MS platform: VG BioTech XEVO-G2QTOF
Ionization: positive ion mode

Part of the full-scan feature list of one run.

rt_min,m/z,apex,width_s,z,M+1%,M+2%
9.83,496.333,2.2e2,3,-,-,-
9.86,141.983,3.0e2,3,-,-,-
9.86,195.998,1.4e2,3,-,-,-
9.86,158.988,1.2e2,3,-,-,-
9.87,281.241,1.2e2,6,-,-,-
9.87,227.200,1.2e2,3,-,-,-
9.87,223.988,2.9e2,5,-,-,-
9.87,281.252,1.8e2,4,-,-,-
9.87,110.019,1.6e2,6,-,-,-
9.88,255.233,3.2e2,7,-,-,-
9.88,151.032,1.6e2,1,-,-,-
9.88,186.983,2.7e2,2,-,-,-
9.88,522.359,2.5e2,1,-,-,-
9.89,169.086,2.0e2,3,-,-,-
9.89,101.071,1.3e2,7,-,-,-
9.89,140.993,2.3e2,1,-,-,-
9.89,112.520,1.7e2,2,-,-,-
9.90,522.368,1.5e2,2,-,-,-
9.91,94.044,1.7e2,1,-,-,-
9.92,160.097,1.2e2,8,-,-,-
9.92,283.263,2.8e2,3,-,-,-
9.92,139.989,4.6e2,2,-,-,-
9.92,130.049,1.9e2,4,-,-,-
9.92,223.991,1.9e2,7,-,-,-
9.92,149.931,1.6e2,7,-,-,-
9.92,160.982,1.6e2,2,-,-,-
9.92,85.076,1.5e2,3,-,-,-
9.92,151.037,1.4e2,3,-,-,-
9.92,153.129,1.2e2,3,-,-,-
9.93,90.508,2.8e2,3,-,-,-
9.93,156.991,1.7e2,5,-,-,-
9.93,158.961,2.5e2,3,-,-,-
9.93,153.125,1.2e2,1,-,-,-
9.94,188.956,1.8e2,1,-,-,-
9.94,190.957,1.8e2,3,-,-,-
9.95,477.242,1.5e2,2,-,-,-
9.95,141.985,2.1e2,1,-,-,-
9.95,99.514,1.2e2,3,-,-,-
9.95,163.039,2.3e2,3,-,-,-
9.95,147.930,1.8e2,9,-,-,-
9.95,176.092,1.5e2,3,-,-,-
9.96,148.057,1.2e2,3,-,-,-
9.96,484.350,1.7e2,3,-,-,-
9.96,297.246,1.4e2,3,-,-,-
9.97,449.109,1.5e2,1,-,-,-
9.97,190.961,1.2e2,1,-,-,-
9.97,283.263,2.3e2,2,-,-,-
9.97,281.244,1.9e2,3,-,-,-
9.97,158.958,1.2e2,3,-,-,-
9.97,151.033,1.2e2,2,-,-,-
9.99,188.957,2.2e2,5,-,-,-
9.99,143.960,1.6e2,2,-,-,-
9.99,421.284,1.3e2,3,-,-,-
9.99,110.016,1.5e2,2,-,-,-
9.99,439.274,1.4e2,3,-,-,-
9.99,169.084,1.2e2,4,-,-,-
9.99,139.987,4.5e2,5,-,-,-
9.99,112.520,2.9e2,2,-,-,-
9.99,484.342,2.2e2,1,-,-,-
9.99,91.505,2.2e2,5,-,-,-
9.99,101.071,1.6e2,3,-,-,-
9.99,142.990,1.2e2,2,-,-,-
10.00,182.962,1.2e2,4,-,-,-
10.01,94.045,2.1e2,5,-,-,-
10.01,141.986,1.6e2,3,-,-,-
10.01,160.099,1.2e2,3,-,-,-
10.03,658.220,6.6e2,2,-,-,-
10.03,675.237,3.1e2,5,-,-,-
10.03,91.501,3.0e2,2,-,-,-
10.03,112.517,2.9e2,3,-,-,-
10.04,637.262,3.2e2,4,1,63,-
10.04,676.220,1.7e2,3,-,-,-
10.04,151.036,1.6e2,2,-,-,-
10.04,149.933,1.4e2,3,-,-,-
10.04,687.247,1.4e2,3,-,-,-
10.04,186.980,3.5e2,6,-,-,-
10.04,658.244,1.8e2,3,-,-,-
10.04,659.246,1.5e2,3,-,-,-
10.04,707.218,1.3e2,1,-,-,-
10.04,673.223,5.1e2,4,1,33,79
10.04,669.262,2.6e2,3,-,-,-
10.04,659.227,2.4e2,5,-,-,-
10.04,190.957,2.4e2,1,-,-,-
10.04,148.061,2.2e2,1,-,-,-
10.04,691.219,2.2e2,3,-,-,-
10.04,130.049,1.9e2,4,-,-,-
10.05,673.209,3.9e2,5,-,-,-
10.05,693.240,1.2e2,1,-,-,-
10.06,90.505,5.5e2,18,-,-,-
10.06,142.990,1.4e2,1,-,-,-
10.06,91.504,2.8e2,2,-,-,-
10.06,674.229,1.7e2,1,-,-,-
10.06,658.239,1.7e2,2,-,-,-
10.06,281.247,2.5e2,2,-,-,-
10.06,140.994,2.1e2,6,-,-,-
10.06,151.035,2.0e2,1,-,-,-
10.07,142.123,3.5e2,3,-,-,-
10.07,283.263,2.1e2,2,-,-,-
10.08,284.913,1.7e2,4,-,-,-
10.08,112.516,3.0e2,2,1,16,-
10.08,156.990,2.3e2,4,-,-,-
10.09,141.982,2.3e2,6,-,-,-
10.09,279.160,4.5e2,2,-,-,-
10.09,186.982,3.1e2,2,-,-,-
10.10,182.961,2.2e2,2,-,-,-
10.10,224.164,1.2e2,1,-,-,-
10.10,190.953,2.0e2,2,-,-,-
10.10,110.020,2.5e2,7,-,-,-
10.11,158.962,1.6e2,3,-,-,-
10.11,151.033,1.6e2,2,-,-,-
10.11,89.507,1.2e2,3,-,-,-
10.12,109.521,1.6e2,1,-,-,-
10.12,112.517,3.5e2,2,-,-,-
10.12,190.960,1.4e2,2,-,-,-
10.12,99.512,1.2e2,1,-,-,-
10.13,131.532,2.7e2,9,-,-,-
10.13,176.092,1.9e2,3,-,-,-
10.13,284.909,1.2e2,3,-,-,-
10.13,169.079,1.2e2,5,-,-,-
10.13,251.136,1.4e2,4,-,-,-
10.14,449.108,1.3e2,3,-,-,-
10.14,147.929,2.0e2,3,-,-,-
10.14,638.269,1.7e2,2,-,-,-
10.14,147.075,1.2e2,1,-,-,-
10.14,149.930,2.3e2,3,-,-,-
10.14,160.983,1.6e2,3,-,-,-
10.14,85.075,1.4e2,2,-,-,-
10.15,148.062,1.9e2,2,-,-,-
10.15,255.237,1.4e2,3,-,-,-
10.16,163.035,1.5e2,5,-,-,-
10.16,153.132,1.3e2,3,-,-,-
10.16,251.143,1.5e2,2,-,-,-
10.16,381.076,1.8e2,7,-,-,-
10.16,638.261,1.3e2,5,-,-,-
10.17,190.954,1.5e2,6,-,-,-
10.18,160.097,2.0e2,4,-,-,-
10.18,188.957,2.4e2,6,-,-,-
10.18,153.960,1.2e2,1,-,-,-
10.18,283.259,4.6e2,4,-,-,-
10.18,147.931,1.4e2,5,-,-,-
10.21,255.232,1.8e2,4,-,-,-
10.21,121.065,1.5e2,9,-,-,-
10.21,171.148,1.2e2,4,-,-,-
10.21,256.916,1.2e2,3,-,-,-
10.21,223.988,3.4e2,3,-,-,-
10.21,141.981,2.8e2,3,-,-,-
10.22,251.141,2.4e2,1,-,-,-
10.22,128.109,1.2e2,2,-,-,-
10.22,341.192,1.6e2,3,-,-,-
10.23,130.049,2.8e2,4,-,-,-
10.24,94.045,2.1e2,5,-,-,-
10.24,485.308,2.0e2,2,-,-,-
10.24,156.991,1.6e2,4,-,-,-
10.24,163.038,2.3e2,4,-,-,-
10.24,104.106,1.6e2,3,-,-,-
10.24,143.956,1.2e2,3,-,-,-
10.24,140.995,2.8e2,2,-,-,-
10.25,284.913,1.2e2,4,-,-,-
10.25,163.042,1.8e2,2,-,-,-
10.25,147.077,1.3e2,3,-,-,-
10.26,485.315,1.3e2,2,-,-,-
10.26,178.988,1.2e2,4,-,-,-
10.26,153.958,1.4e2,2,-,-,-
10.27,158.962,1.5e2,3,-,-,-
10.27,91.005,1.7e2,3,-,-,-
10.28,141.000,1.7e2,7,-,-,-
10.28,284.261,1.5e2,3,-,-,-
10.28,142.122,4.4e2,9,-,-,-
10.28,141.986,2.1e2,2,-,-,-
10.28,281.247,1.6e2,1,-,-,-
10.29,140.994,2.9e2,2,-,-,-
10.29,101.072,1.3e2,5,-,-,-
10.29,143.961,1.2e2,2,-,-,-
10.30,147.931,1.5e2,3,-,-,-
10.30,224.165,1.4e2,6,-,-,-
10.30,128.105,1.3e2,10,-,-,-
10.30,148.061,1.6e2,4,-,-,-
10.30,160.097,1.5e2,1,-,-,-
10.31,160.983,1.8e2,1,-,-,-
10.31,94.045,2.5e2,3,-,-,-
10.32,130.049,2.9e2,8,-,-,-
10.32,176.089,2.6e2,1,-,-,-
10.32,182.958,1.5e2,3,-,-,-
10.32,267.266,1.2e2,3,-,-,-
10.32,268.082,1.2e2,3,-,-,-
10.32,149.929,1.5e2,1,-,-,-
10.33,279.231,1.2e2,3,-,-,-
10.33,148.058,2.2e2,3,-,-,-
10.33,178.990,1.2e2,2,-,-,-
10.34,195.994,1.6e2,1,-,-,-
10.34,153.960,1.2e2,2,-,-,-
10.34,255.237,1.9e2,1,-,-,-
10.35,283.263,5.2e2,12,-,-,-
10.35,256.917,1.6e2,2,-,-,-
10.35,151.033,1.5e2,2,-,-,-
10.35,165.983,1.2e2,4,-,-,-
10.36,283.269,6.1e2,4,-,-,-
10.36,85.075,1.3e2,4,-,-,-
10.36,102.035,1.2e2,4,-,-,-
10.38,99.512,1.8e2,3,-,-,-
